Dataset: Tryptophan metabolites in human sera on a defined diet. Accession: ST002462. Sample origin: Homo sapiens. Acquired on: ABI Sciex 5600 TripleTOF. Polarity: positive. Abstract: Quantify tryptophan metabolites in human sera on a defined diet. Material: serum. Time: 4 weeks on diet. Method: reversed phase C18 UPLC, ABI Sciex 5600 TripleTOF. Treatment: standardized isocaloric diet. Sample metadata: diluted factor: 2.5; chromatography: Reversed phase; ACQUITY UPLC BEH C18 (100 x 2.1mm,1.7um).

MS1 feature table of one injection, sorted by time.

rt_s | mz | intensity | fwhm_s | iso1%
959 | 435.400 | 1.9e2 | 51 | -
959 | 385.277 | 1.8e2 | 18 | -
959 | 262.182 | 1.8e2 | 60 | -
959 | 302.181 | 1.5e2 | 11 | -
959 | 395.216 | 8.9e1 | 16 | -
959 | 307.185 | 7.7e1 | 11 | -
961 | 198.206 | 8.8e2 | 25 | -
961 | 184.189 | 8.8e2 | 28 | 18
961 | 435.326 | 8.7e2 | 7 | -
961 | 170.171 | 6.9e2 | 25 | -
961 | 387.299 | 6.5e2 | 9 | 32
961 | 399.273 | 5.9e2 | 11 | 44
961 | 347.299 | 5.6e2 | 9 | -
961 | 238.244 | 4.4e2 | 18 | -
961 | 401.316 | 4.1e2 | 7 | -
961 | 128.119 | 3.8e2 | 25 | -
961 | 262.282 | 2.9e2 | 18 | -
961 | 212.224 | 2.6e2 | 32 | -
961 | 342.349 | 2.4e2 | 16 | -
961 | 189.184 | 2.3e2 | 39 | -
961 | 207.196 | 1.9e2 | 48 | -
964 | 156.153 | 6.2e2 | 23 | -
964 | 179.198 | 6.1e2 | 25 | -
964 | 210.208 | 6.1e2 | 25 | -
964 | 142.136 | 4.8e2 | 25 | -
964 | 182.173 | 3.2e2 | 25 | -
964 | 384.267 | 2.1e2 | 16 | -
964 | 304.288 | 1.9e2 | 32 | -
964 | 405.347 | 1.3e2 | 37 | -
964 | 318.260 | 1.2e2 | 14 | -
966 | 67.033 | 1.1e3 | 18 | -
966 | 159.625 | 6.3e2 | 21 | -
966 | 196.191 | 4.2e2 | 25 | -
966 | 114.101 | 4.1e2 | 30 | -
966 | 179.162 | 2.3e2 | 16 | -
966 | 161.149 | 2.1e2 | 44 | -
966 | 168.155 | 1.9e2 | 32 | -
966 | 133.113 | 1.4e2 | 23 | -
966 | 81.076 | 1.2e2 | 25 | -
966 | 220.204 | 1.1e2 | 21 | -
968 | 359.359 | 8.1e2 | 18 | -
968 | 267.299 | 7.8e2 | 25 | -
968 | 124.097 | 7.4e2 | 14 | -
968 | 217.128 | 7.3e2 | 12 | -
968 | 493.375 | 6.3e2 | 12 | -
968 | 363.332 | 6.2e2 | 9 | -
968 | 108.090 | 5.9e2 | 16 | -
968 | 163.165 | 5.4e2 | 25 | -
968 | 355.833 | 5.0e2 | 14 | -
968 | 360.363 | 4.6e2 | 21 | -
968 | 175.166 | 4.5e2 | 28 | -
968 | 467.364 | 4.4e2 | 12 | -
968 | 466.389 | 4.4e2 | 7 | -
968 | 236.192 | 4.3e2 | 25 | -
968 | 371.210 | 4.3e2 | 48 | -
968 | 167.087 | 4.2e2 | 16 | -
968 | 344.834 | 4.1e2 | 12 | -
968 | 150.143 | 4.1e2 | 18 | -
968 | 355.114 | 4.0e2 | 12 | -
968 | 442.356 | 3.8e2 | 53 | -
968 | 479.432 | 3.8e2 | 16 | -
968 | 283.206 | 3.7e2 | 30 | -
968 | 475.439 | 3.5e2 | 18 | -
968 | 364.339 | 3.5e2 | 16 | -
968 | 126.972 | 3.4e2 | 9 | -
968 | 98.969 | 3.2e2 | 14 | -
968 | 136.074 | 2.7e2 | 32 | -
968 | 275.195 | 2.7e2 | 41 | -
968 | 136.125 | 2.5e2 | 16 | -
968 | 143.973 | 2.4e2 | 30 | -
968 | 299.181 | 2.3e2 | 14 | -
968 | 280.192 | 2.2e2 | 21 | -
968 | 130.062 | 2.2e2 | 25 | -
968 | 229.169 | 2.1e2 | 16 | -
968 | 309.245 | 2.1e2 | 28 | -
968 | 166.185 | 2.1e2 | 14 | -
968 | 100.084 | 2.0e2 | 25 | -
968 | 220.137 | 1.9e2 | 16 | -
968 | 449.380 | 1.9e2 | 28 | -
968 | 311.187 | 1.8e2 | 18 | -
968 | 267.150 | 1.6e2 | 16 | -
968 | 100.965 | 1.4e2 | 34 | -
968 | 84.966 | 1.4e2 | 30 | -
968 | 107.095 | 1.3e2 | 21 | -
968 | 164.161 | 1.2e2 | 28 | -
968 | 185.134 | 1.1e2 | 16 | -
971 | 52.021 | 5.4e2 | 28 | -
971 | 80.055 | 4.7e2 | 16 | -
971 | 53.016 | 4.4e2 | 18 | -
971 | 242.238 | 3.8e2 | 9 | -
971 | 69.049 | 2.4e2 | 30 | -
971 | 396.797 | 1.5e2 | 25 | -
971 | 194.138 | 1.1e2 | 87 | -
971 | 171.118 | 1.1e2 | 21 | -
971 | 278.244 | 1.1e2 | 16 | -
973 | 354.297 | 7.8e2 | 7 | -
973 | 379.327 | 7.0e2 | 16 | -
973 | 463.396 | 7.0e2 | 11 | -
973 | 357.293 | 6.2e2 | 9 | -
973 | 383.340 | 3.4e2 | 48 | -
973 | 349.226 | 3.4e2 | 140 | -
973 | 351.345 | 2.5e2 | 18 | -
973 | 315.293 | 2.4e2 | 34 | -
973 | 262.439 | 2.2e2 | 18 | -
973 | 382.236 | 2.1e2 | 9 | -
973 | 417.290 | 2.0e2 | 16 | -
973 | 215.149 | 1.9e2 | 39 | -
973 | 217.219 | 1.7e2 | 30 | -
973 | 193.144 | 1.7e2 | 37 | -
973 | 413.388 | 1.6e2 | 21 | -
973 | 377.346 | 1.6e2 | 14 | -
973 | 293.318 | 1.4e2 | 11 | -
973 | 213.135 | 1.3e2 | 25 | -
973 | 299.774 | 1.3e2 | 12 | -
975 | 374.349 | 8.7e2 | 11 | -
975 | 352.364 | 7.8e2 | 9 | -
975 | 266.204 | 7.6e2 | 9 | -
975 | 211.192 | 4.8e2 | 9 | -
975 | 193.180 | 4.4e2 | 11 | -
975 | 284.327 | 8.9e1 | 30 | -
978 | 351.222 | 1.4e2 | 34 | -
978 | 368.385 | 1.1e2 | 16 | -
980 | 441.353 | 9.1e2 | 85 | -
980 | 471.403 | 5.5e2 | 14 | -
980 | 214.204 | 3.1e2 | 9 | -
980 | 409.382 | 3.0e2 | 25 | -
980 | 485.381 | 2.9e2 | 21 | -
980 | 432.408 | 2.3e2 | 25 | -
980 | 466.420 | 2.0e2 | 30 | -
980 | 417.351 | 1.6e2 | 14 | -
980 | 427.294 | 1.5e2 | 23 | -
980 | 401.390 | 1.3e2 | 23 | -
980 | 327.116 | 8.5e1 | 25 | -
980 | 235.231 | 8.4e1 | 11 | -
982 | 247.270 | 5.0e2 | 18 | -
982 | 299.293 | 4.7e2 | 9 | -
982 | 239.264 | 3.7e2 | 16 | -
982 | 364.805 | 2.8e2 | 28 | -
982 | 488.404 | 2.3e2 | 16 | -
982 | 305.280 | 2.1e2 | 9 | -
982 | 213.208 | 2.1e2 | 16 | -
982 | 335.260 | 1.8e2 | 32 | -
982 | 413.393 | 1.8e2 | 28 | -
982 | 185.173 | 1.6e2 | 23 | -
982 | 394.807 | 1.5e2 | 67 | -
982 | 171.156 | 1.2e2 | 21 | -
982 | 372.150 | 1.0e2 | 18 | -
982 | 372.313 | 8.3e1 | 16 | -
984 | 488.545 | 6.9e2 | 25 | 35
984 | 373.291 | 3.4e2 | 25 | -
984 | 345.325 | 2.1e2 | 34 | -
984 | 448.399 | 1.9e2 | 23 | -
984 | 497.398 | 1.7e2 | 16 | -
984 | 474.413 | 1.7e2 | 23 | -
984 | 241.246 | 1.1e2 | 14 | -
987 | 475.446 | 8.4e2 | 9 | 36
987 | 415.328 | 8.0e2 | 18 | -
987 | 375.336 | 6.7e2 | 14 | -
987 | 431.333 | 5.0e2 | 21 | -
987 | 409.319 | 4.5e2 | 12 | -
987 | 333.318 | 4.2e2 | 16 | -
987 | 250.282 | 3.4e2 | 25 | -
987 | 419.400 | 1.7e2 | 23 | -
987 | 426.413 | 1.6e2 | 14 | -
987 | 84.003 | 1.3e2 | 94 | -
987 | 319.263 | 1.2e2 | 21 | -
987 | 411.314 | 1.1e2 | 23 | -
987 | 298.347 | 1.1e2 | 12 | -
987 | 251.230 | 1.0e2 | 12 | -
989 | 340.325 | 1.1e3 | 11 | -
989 | 181.141 | 9.5e2 | 11 | -
989 | 135.129 | 6.3e2 | 7 | -
989 | 165.144 | 4.5e2 | 18 | -
989 | 341.339 | 4.4e2 | 7 | -
989 | 147.131 | 2.5e2 | 14 | -
989 | 437.412 | 1.5e2 | 18 | -
989 | 256.257 | 1.4e2 | 14 | -
991 | 364.302 | 8.3e2 | 18 | -
991 | 387.302 | 6.0e2 | 32 | 49
991 | 430.368 | 3.7e2 | 23 | -
991 | 240.223 | 3.7e2 | 7 | -
991 | 496.394 | 3.2e2 | 16 | -
991 | 373.287 | 2.3e2 | 23 | -
991 | 374.287 | 1.9e2 | 32 | -
991 | 352.336 | 1.8e2 | 44 | -
991 | 393.259 | 1.8e2 | 25 | -
991 | 439.398 | 1.5e2 | 14 | -
991 | 351.331 | 1.3e2 | 21 | -
991 | 313.313 | 1.2e2 | 11 | -
991 | 81.076 | 1.1e2 | 14 | -
991 | 251.156 | 9.8e1 | 14 | -
991 | 431.445 | 9.7e1 | 39 | -
994 | 483.429 | 2.9e2 | 7 | -
994 | 473.388 | 2.6e2 | 21 | -
994 | 401.354 | 1.9e2 | 34 | -
994 | 445.423 | 1.9e2 | 21 | -
994 | 225.210 | 8.8e1 | 18 | -
996 | 482.464 | 7.4e2 | 16 | -
996 | 266.204 | 7.4e2 | 9 | -
996 | 211.192 | 4.6e2 | 9 | -
996 | 405.422 | 3.7e2 | 32 | -
996 | 433.385 | 3.5e2 | 32 | -
996 | 311.293 | 3.5e2 | 39 | -
996 | 328.271 | 2.6e2 | 14 | -
996 | 237.211 | 2.2e2 | 14 | -
996 | 195.158 | 1.9e2 | 16 | -
996 | 431.371 | 1.8e2 | 18 | -
996 | 494.417 | 1.3e2 | 9 | -
996 | 205.180 | 1.2e2 | 14 | -
996 | 92.044 | 9.2e1 | 18 | -
998 | 323.234 | 9.1e2 | 14 | -
998 | 243.239 | 7.3e2 | 11 | -
998 | 360.368 | 5.1e2 | 23 | -
998 | 467.429 | 4.6e2 | 18 | 35
998 | 223.194 | 4.5e2 | 11 | -
998 | 123.128 | 4.1e2 | 11 | -
998 | 438.433 | 3.6e2 | 14 | -
998 | 109.110 | 3.5e2 | 11 | -
998 | 137.146 | 3.1e2 | 14 | -
998 | 481.418 | 2.7e2 | 18 | -
998 | 320.298 | 2.6e2 | 14 | -
998 | 371.274 | 2.5e2 | 18 | -
998 | 406.425 | 1.7e2 | 30 | -
998 | 407.365 | 1.4e2 | 11 | -
998 | 296.295 | 1.2e2 | 34 | -
998 | 326.417 | 1.0e2 | 23 | -
998 | 294.270 | 1.0e2 | 23 | -
998 | 289.287 | 7.7e1 | 11 | -
1001 | 469.447 | 1.0e3 | 14 | 29
1001 | 387.797 | 3.0e2 | 18 | 56
1001 | 352.334 | 2.4e2 | 44 | -
1001 | 338.820 | 1.8e2 | 18 | -
1001 | 370.320 | 1.6e2 | 25 | -
1001 | 433.348 | 1.2e2 | 23 | -
1003 | 491.431 | 8.7e2 | 7 | 45
1003 | 366.281 | 8.3e2 | 16 | 46
1003 | 427.301 | 8.2e2 | 9 | -
1003 | 321.354 | 7.6e2 | 18 | 28
1003 | 264.299 | 7.0e2 | 21 | -
1003 | 321.317 | 6.7e2 | 21 | -
1003 | 361.343 | 6.5e2 | 30 | -
1003 | 227.226 | 6.2e2 | 7 | -
1003 | 386.798 | 5.0e2 | 18 | -
1003 | 367.281 | 4.7e2 | 18 | 32
1003 | 262.283 | 4.4e2 | 18 | -
1003 | 421.409 | 4.3e2 | 9 | -
1003 | 472.513 | 4.3e2 | 11 | -
1003 | 481.376 | 3.7e2 | 11 | -
1003 | 402.325 | 3.3e2 | 25 | -
1003 | 327.242 | 3.3e2 | 14 | -
1003 | 459.405 | 3.0e2 | 25 | -
1003 | 483.467 | 2.9e2 | 16 | -
1003 | 322.318 | 2.8e2 | 23 | -
1003 | 301.275 | 2.8e2 | 23 | 53
1003 | 308.284 | 2.6e2 | 30 | 41
1003 | 365.279 | 2.6e2 | 14 | -
1003 | 197.175 | 2.1e2 | 14 | -
1003 | 492.542 | 1.8e2 | 11 | -
1003 | 303.341 | 1.6e2 | 14 | -
1003 | 364.336 | 1.4e2 | 34 | -
1003 | 188.669 | 1.1e2 | 14 | -
1005 | 364.780 | 2.5e2 | 21 | -
1005 | 319.338 | 2.5e2 | 14 | -
1005 | 358.347 | 1.8e2 | 41 | -
1005 | 328.772 | 1.7e2 | 21 | -
1005 | 322.355 | 1.3e2 | 23 | -
1007 | 407.403 | 3.9e2 | 9 | -
1007 | 389.388 | 2.3e2 | 23 | -
1007 | 369.820 | 2.2e2 | 18 | -
1010 | 99.977 | 9.0e1 | 44 | -
1012 | 259.218 | 2.9e2 | 14 | -
1014 | 135.130 | 1.1e3 | 9 | -
1014 | 194.170 | 1.0e3 | 7 | -
1014 | 153.143 | 1.0e3 | 9 | -
1014 | 394.347 | 9.3e2 | 21 | -
1014 | 181.143 | 9.2e2 | 11 | -
1014 | 431.406 | 8.6e2 | 18 | 22
1014 | 403.405 | 8.6e2 | 11 | -
1014 | 147.130 | 7.6e2 | 9 | -
1014 | 375.335 | 7.5e2 | 9 | -
1014 | 163.128 | 7.2e2 | 7 | -
1014 | 340.257 | 5.9e2 | 9 | -
1014 | 295.184 | 5.5e2 | 14 | -
1014 | 467.434 | 5.2e2 | 21 | -
1014 | 124.976 | 4.6e2 | 23 | -
1014 | 204.108 | 3.3e2 | 16 | -
1014 | 361.842 | 3.1e2 | 28 | -
1014 | 189.183 | 3.0e2 | 16 | -
1014 | 477.452 | 2.6e2 | 69 | -
1014 | 485.385 | 2.4e2 | 39 | -
1014 | 389.353 | 2.1e2 | 9 | -
1014 | 103.963 | 1.6e2 | 16 | -
1014 | 373.233 | 1.6e2 | 9 | -
1017 | 207.198 | 3.9e2 | 14 | -
1017 | 395.309 | 1.7e2 | 41 | -
1017 | 125.106 | 1.6e2 | 18 | -
1019 | 355.329 | 9.3e2 | 21 | 68
1019 | 384.322 | 8.7e2 | 23 | 42
1019 | 371.361 | 6.4e2 | 21 | -
1019 | 305.193 | 5.9e2 | 39 | -
1019 | 393.309 | 4.6e2 | 39 | 67
1019 | 359.339 | 3.8e2 | 28 | -
1019 | 478.388 | 3.4e2 | 28 | -
1019 | 481.314 | 3.3e2 | 18 | -
1019 | 373.318 | 3.2e2 | 21 | -
1019 | 490.423 | 3.1e2 | 12 | -
1019 | 445.377 | 2.8e2 | 28 | -
1019 | 284.326 | 2.7e2 | 21 | -
1019 | 355.213 | 2.2e2 | 32 | -
1019 | 300.182 | 2.1e2 | 37 | -
1019 | 220.137 | 1.8e2 | 37 | -
1019 | 315.214 | 1.8e2 | 23 | -
1019 | 315.290 | 1.7e2 | 34 | -
1019 | 355.711 | 1.6e2 | 30 | -
1019 | 241.207 | 1.5e2 | 25 | -
1019 | 450.847 | 1.5e2 | 23 | -
1019 | 336.169 | 1.5e2 | 32 | -
1019 | 325.309 | 1.3e2 | 18 | -
1019 | 425.271 | 1.3e2 | 25 | -
1019 | 387.336 | 1.3e2 | 14 | -
1019 | 267.150 | 1.2e2 | 14 | -
1019 | 310.349 | 1.2e2 | 18 | -
1019 | 251.155 | 1.1e2 | 30 | -
1019 | 380.799 | 1.0e2 | 23 | -
1019 | 313.310 | 9.4e1 | 21 | -
1019 | 187.079 | 9.0e1 | 39 | -
1019 | 352.836 | 8.9e1 | 21 | -
1021 | 394.308 | 2.7e2 | 62 | -
1021 | 123.110 | 2.5e2 | 51 | -
1021 | 371.814 | 1.8e2 | 80 | 58
1021 | 450.421 | 1.8e2 | 21 | -
1021 | 366.349 | 1.8e2 | 25 | -
1021 | 118.097 | 1.5e2 | 80 | -
1021 | 279.127 | 1.5e2 | 23 | -
1021 | 136.074 | 1.5e2 | 34 | -
1021 | 410.311 | 1.5e2 | 18 | -
1021 | 199.116 | 1.4e2 | 46 | -
1021 | 354.346 | 1.4e2 | 30 | -
1021 | 403.371 | 1.2e2 | 9 | -
1021 | 100.965 | 1.2e2 | 44 | -
1021 | 171.118 | 1.2e2 | 44 | -
1021 | 229.167 | 1.1e2 | 18 | -
1021 | 459.836 | 1.0e2 | 18 | -
1021 | 164.160 | 1.0e2 | 30 | -
1021 | 84.966 | 9.4e1 | 23 | -
1021 | 153.107 | 8.5e1 | 23 | -
1021 | 115.974 | 8.4e1 | 34 | -
1021 | 178.178 | 8.1e1 | 53 | -
1021 | 53.847 | 8.1e1 | 25 | -
1021 | 213.134 | 7.7e1 | 23 | -
1024 | 429.374 | 5.4e2 | 18 | 38
1024 | 367.383 | 2.3e2 | 34 | -
1024 | 438.404 | 2.0e2 | 16 | -
1024 | 431.439 | 1.6e2 | 9 | -
1024 | 464.437 | 1.3e2 | 16 | -
1026 | 342.321 | 9.8e2 | 32 | -
1026 | 223.194 | 3.8e2 | 12 | -
1026 | 385.393 | 3.6e2 | 14 | -
1026 | 358.180 | 2.9e2 | 23 | -
1026 | 405.344 | 2.2e2 | 28 | -
1026 | 398.813 | 1.9e2 | 62 | -
1026 | 410.814 | 1.7e2 | 39 | 74
1026 | 115.103 | 7.7e1 | 30 | -
1026 | 138.991 | 6.9e1 | 18 | -
1028 | 167.051 | 1.0e3 | 21 | 10
1028 | 354.257 | 8.9e2 | 14 | 22
1028 | 373.321 | 4.6e2 | 21 | 26
1028 | 357.190 | 3.9e2 | 39 | -
1028 | 332.155 | 3.5e2 | 16 | -
1028 | 317.145 | 3.1e2 | 21 | -
1028 | 435.401 | 2.3e2 | 21 | -
1028 | 417.426 | 2.2e2 | 16 | -
1028 | 236.194 | 2.2e2 | 14 | -
1028 | 393.258 | 1.9e2 | 28 | -
1028 | 384.373 | 1.9e2 | 34 | -
1028 | 235.195 | 1.9e2 | 140 | -
1028 | 341.348 | 1.8e2 | 18 | -
1028 | 395.378 | 1.6e2 | 18 | -
1028 | 334.151 | 1.5e2 | 12 | -
1028 | 401.316 | 1.5e2 | 14 | -
1028 | 342.197 | 1.4e2 | 14 | -
1028 | 253.245 | 1.3e2 | 23 | -
1028 | 193.179 | 1.3e2 | 18 | -
1028 | 215.149 | 1.2e2 | 21 | -
1028 | 303.267 | 1.2e2 | 23 | -
1028 | 267.299 | 1.1e2 | 18 | -
1028 | 273.198 | 1.1e2 | 12 | -
1028 | 389.311 | 1.1e2 | 21 | -
1028 | 319.262 | 1.0e2 | 18 | -
1030 | 429.294 | 1.1e3 | 18 | 32
1030 | 309.316 | 9.2e2 | 12 | -
1030 | 351.293 | 7.2e2 | 12 | 23
1030 | 291.303 | 5.8e2 | 14 | 27
1030 | 412.010 | 3.8e2 | 25 | -
1030 | 241.279 | 1.9e2 | 32 | -
1030 | 380.297 | 1.9e2 | 21 | -
1030 | 401.354 | 1.8e2 | 30 | -
1030 | 350.300 | 1.2e2 | 37 | -
1030 | 235.232 | 1.1e2 | 21 | -
1030 | 280.269 | 1.1e2 | 14 | -
